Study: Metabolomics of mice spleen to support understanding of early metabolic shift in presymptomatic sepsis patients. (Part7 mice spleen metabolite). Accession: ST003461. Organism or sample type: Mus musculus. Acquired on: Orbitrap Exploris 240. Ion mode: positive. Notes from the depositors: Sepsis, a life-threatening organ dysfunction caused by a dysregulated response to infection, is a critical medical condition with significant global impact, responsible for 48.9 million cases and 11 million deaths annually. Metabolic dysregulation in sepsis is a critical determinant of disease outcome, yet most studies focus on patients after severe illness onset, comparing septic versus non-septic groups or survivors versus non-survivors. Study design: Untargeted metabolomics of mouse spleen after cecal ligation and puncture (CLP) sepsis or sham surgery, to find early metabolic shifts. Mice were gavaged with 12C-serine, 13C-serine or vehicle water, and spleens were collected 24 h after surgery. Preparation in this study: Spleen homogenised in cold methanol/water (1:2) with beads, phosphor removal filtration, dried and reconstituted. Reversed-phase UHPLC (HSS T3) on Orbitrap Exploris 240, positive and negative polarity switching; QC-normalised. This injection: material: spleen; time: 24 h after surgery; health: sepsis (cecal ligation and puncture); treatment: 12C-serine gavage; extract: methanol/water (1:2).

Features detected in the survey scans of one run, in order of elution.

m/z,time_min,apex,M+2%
452.280,9.65,2.0e5,-
804.489,9.66,1.4e6,16
422.311,9.66,1.3e6,-
405.285,9.66,9.3e5,-
760.463,9.67,1.5e6,13
375.290,9.67,5.0e5,-
139.112,9.67,2.2e5,-
217.143,9.68,1.5e6,-
203.128,9.68,1.5e6,-
185.117,9.68,8.8e5,-
231.159,9.68,7.7e5,-
397.304,9.68,4.6e5,-
325.178,9.68,2.1e5,-
199.133,9.68,2.1e5,-
834.601,9.68,1.7e5,-
716.437,9.69,1.2e6,16
540.332,9.69,3.5e5,-
672.411,9.71,9.3e5,13
496.306,9.72,2.3e5,-
628.384,9.73,7.8e5,-
318.264,9.73,5.3e5,-
289.228,9.73,3.3e5,-
310.208,9.73,3.2e5,-
177.112,9.74,1.8e5,-
584.358,9.75,5.2e5,-
372.347,9.75,3.5e5,-
394.329,9.75,2.2e5,-
444.362,9.75,1.8e5,-
485.811,9.76,6.3e5,-
503.822,9.76,2.7e5,-
294.920,9.76,2.5e5,-
507.793,9.76,1.8e5,-
343.295,9.78,2.5e5,-
406.121,9.80,2.7e5,-
227.201,9.83,2.9e5,-
571.429,9.86,2.5e5,-
383.141,9.86,2.0e5,-
214.217,9.87,2.1e5,-
343.332,9.91,7.0e5,-
289.237,9.91,1.9e5,-
253.216,9.94,1.8e5,-
285.242,9.95,3.4e5,-
329.211,9.96,2.2e5,-
568.340,9.97,8.4e5,-
570.422,9.97,1.8e5,-
463.131,9.99,1.1e6,25
480.157,9.99,3.7e5,31
371.101,9.99,3.3e5,-
445.120,9.99,2.9e5,-
297.083,9.99,2.8e5,-
223.064,9.99,1.9e5,-
566.322,10.03,2.7e5,-
358.241,10.03,1.8e5,-
549.416,10.05,2.2e5,-
542.321,10.05,1.9e5,-
272.258,10.06,1.4e6,-
353.230,10.06,3.4e5,-
294.240,10.06,3.2e5,-
360.362,10.14,1.9e5,-
228.232,10.15,9.9e5,-
299.258,10.20,8.3e5,-
313.274,10.20,5.0e5,-
527.403,10.24,1.8e5,-
261.242,10.25,6.4e5,-
320.316,10.27,2.3e5,-
454.374,10.27,2.0e5,-
303.289,10.27,1.8e5,-
410.348,10.28,2.2e5,-
363.172,10.29,8.0e5,-
385.154,10.29,4.2e5,-
305.269,10.29,2.0e5,-
194.115,10.30,4.6e5,-
544.340,10.34,4.5e5,-
520.340,10.40,7.0e5,-
283.263,10.44,3.6e5,-
364.342,10.46,5.1e5,-
471.236,10.46,4.3e5,-
444.299,10.46,3.8e5,-
449.254,10.46,3.0e5,-
487.210,10.46,2.1e5,-
371.101,10.47,3.4e5,-
228.232,10.52,4.0e5,-
644.495,10.56,4.0e5,-
488.325,10.61,8.1e5,-
408.368,10.61,6.7e5,-
556.442,10.61,5.3e5,-
379.238,10.61,4.7e5,-
515.263,10.61,3.1e5,-
493.280,10.61,2.9e5,-
250.086,10.61,2.7e5,-
362.211,10.61,1.7e5,-
496.340,10.62,3.4e5,-
188.128,10.64,2.6e5,-
173.117,10.64,2.6e5,-
325.235,10.65,1.6e6,-
172.133,10.65,8.9e5,-
303.253,10.65,7.0e5,-
194.115,10.65,6.2e5,-
285.242,10.65,5.7e5,-
155.107,10.65,5.1e5,-
732.547,10.69,2.3e5,-
727.450,10.71,2.3e5,-
261.221,10.71,1.9e5,-
452.395,10.73,7.8e5,-
532.351,10.73,7.6e5,-
705.437,10.73,3.5e5,-
688.521,10.73,3.0e5,-
401.337,10.73,1.8e5,-
683.424,10.76,3.6e5,-
661.411,10.79,5.4e5,-
600.468,10.79,5.1e5,-
557.445,10.80,2.0e5,-
639.398,10.81,6.7e5,-
496.421,10.83,8.0e5,-
512.416,10.83,5.9e5,-
576.378,10.83,3.8e5,-
617.385,10.85,7.3e5,-
468.389,10.86,5.1e5,-
281.247,10.87,1.7e5,-
595.371,10.88,8.4e5,-
424.363,10.88,3.6e5,-
368.425,10.88,3.3e5,-
336.326,10.88,3.2e5,-
380.337,10.89,1.8e5,-
573.358,10.91,1.0e6,-
441.330,10.91,2.0e5,-
551.345,10.95,1.0e6,-
540.447,10.95,4.1e5,-
620.404,10.96,2.8e5,-
399.359,10.97,5.2e5,-
776.573,10.97,2.0e5,-
529.332,10.98,8.1e5,-
732.547,11.00,3.3e5,-
253.214,11.03,7.1e5,-
507.319,11.03,5.9e5,-
688.521,11.03,4.7e5,-
255.232,11.03,3.8e5,-
584.473,11.03,2.3e5,-
540.411,11.03,2.2e5,-
237.221,11.03,1.7e5,-
644.494,11.07,7.0e5,-
485.306,11.07,3.7e5,-
952.578,11.07,2.1e5,-
496.384,11.07,2.0e5,-
600.468,11.09,7.7e5,-
908.551,11.09,3.2e5,-
522.355,11.09,2.7e5,-
496.340,11.11,8.1e5,-
556.442,11.12,9.9e5,-
413.266,11.12,9.5e5,-
71.086,11.13,2.8e5,-
312.362,11.13,2.1e5,-
358.368,11.13,2.1e5,-
392.288,11.14,7.6e5,-
864.526,11.14,3.8e5,-
512.416,11.15,1.2e6,-
628.463,11.15,2.3e5,-
468.389,11.17,1.4e6,-
820.499,11.17,4.7e5,-
292.285,11.19,3.5e5,-
297.240,11.19,2.0e5,-
677.335,11.20,1.6e6,-
659.287,11.20,3.0e5,-
637.305,11.20,2.9e5,-
584.437,11.20,2.3e5,-
654.332,11.21,1.7e6,8
424.363,11.21,1.4e6,6
698.264,11.21,9.1e5,-
380.337,11.22,1.0e6,-
363.311,11.22,6.6e5,-
776.473,11.22,4.3e5,-
319.284,11.23,9.6e5,-
336.311,11.23,6.2e5,-
660.308,11.25,8.5e5,-
732.447,11.26,3.6e5,-
269.247,11.28,3.6e5,-
688.421,11.28,3.1e5,-
280.263,11.31,2.0e5,-
644.395,11.33,2.6e5,-
600.368,11.34,1.7e5,-
349.237,11.34,1.7e5,-
746.562,11.39,2.7e5,-
289.274,11.40,2.0e5,-
702.536,11.44,4.0e5,-
661.311,11.44,3.0e5,-
658.510,11.49,6.1e5,-
614.484,11.50,7.8e5,9
548.452,11.50,2.5e5,-
553.407,11.54,5.0e5,-
570.458,11.56,9.6e5,-
526.431,11.58,9.1e5,-
482.405,11.62,8.1e5,-
371.363,11.65,2.7e5,-
272.258,11.65,2.0e5,-
255.232,11.66,4.7e5,-
438.379,11.67,5.8e5,-
394.353,11.67,2.8e5,-
315.253,11.68,4.9e5,-
372.319,11.71,3.0e5,-
340.358,11.71,2.1e5,-
